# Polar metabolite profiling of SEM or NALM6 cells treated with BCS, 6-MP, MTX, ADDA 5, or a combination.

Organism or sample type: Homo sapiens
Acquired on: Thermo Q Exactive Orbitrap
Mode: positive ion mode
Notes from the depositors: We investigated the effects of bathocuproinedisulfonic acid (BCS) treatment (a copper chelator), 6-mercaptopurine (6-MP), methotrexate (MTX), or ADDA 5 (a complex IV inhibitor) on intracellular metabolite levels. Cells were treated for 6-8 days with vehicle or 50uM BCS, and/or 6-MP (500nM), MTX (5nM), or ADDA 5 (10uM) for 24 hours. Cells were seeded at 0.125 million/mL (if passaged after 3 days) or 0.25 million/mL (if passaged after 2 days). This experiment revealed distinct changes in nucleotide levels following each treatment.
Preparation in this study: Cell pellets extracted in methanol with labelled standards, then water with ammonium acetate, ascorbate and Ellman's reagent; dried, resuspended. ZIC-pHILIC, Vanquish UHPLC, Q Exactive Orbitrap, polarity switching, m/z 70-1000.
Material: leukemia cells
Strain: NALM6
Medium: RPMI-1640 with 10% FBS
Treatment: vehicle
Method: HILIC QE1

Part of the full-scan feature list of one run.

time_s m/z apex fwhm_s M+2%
99 525.280 1.0e5 23 -
99 154.061 9.9e4 13 -
99 179.081 7.8e4 28 -
99 485.219 7.1e4 11 -
101 111.066 9.1e5 33 -
101 203.062 3.4e5 95 -
101 107.060 2.8e5 23 -
101 338.157 2.7e5 29 -
101 548.228 1.9e5 36 -
101 198.149 1.7e5 26 -
101 164.143 9.3e4 59 -
101 245.072 8.9e4 42 -
101 210.094 7.8e4 16 -
101 271.106 6.5e4 7 -
103 72.068 7.4e5 34 -
103 139.074 7.0e5 28 -
103 149.082 5.9e5 55 -
103 328.109 4.5e5 60 -
103 156.076 3.5e5 47 -
103 370.167 2.3e5 28 -
103 104.107 2.3e5 29 -
103 159.157 2.1e5 37 -
103 210.196 1.5e5 34 -
103 98.068 1.5e5 26 -
103 178.159 1.3e5 50 -
103 136.050 1.1e5 24 -
103 149.094 1.1e5 29 -
103 88.112 8.4e4 69 -
103 270.115 7.9e4 36 -
103 358.183 7.6e4 23 -
103 462.208 6.7e4 10 -
103 150.102 6.6e4 8 -
103 205.086 6.1e4 18 -
104 381.171 2.3e5 39 -
104 362.157 2.3e5 37 -
104 412.389 2.2e5 21 -
104 419.112 2.1e5 28 -
104 522.251 2.1e5 34 -
104 280.100 1.2e5 31 -
104 282.115 1.1e5 31 -
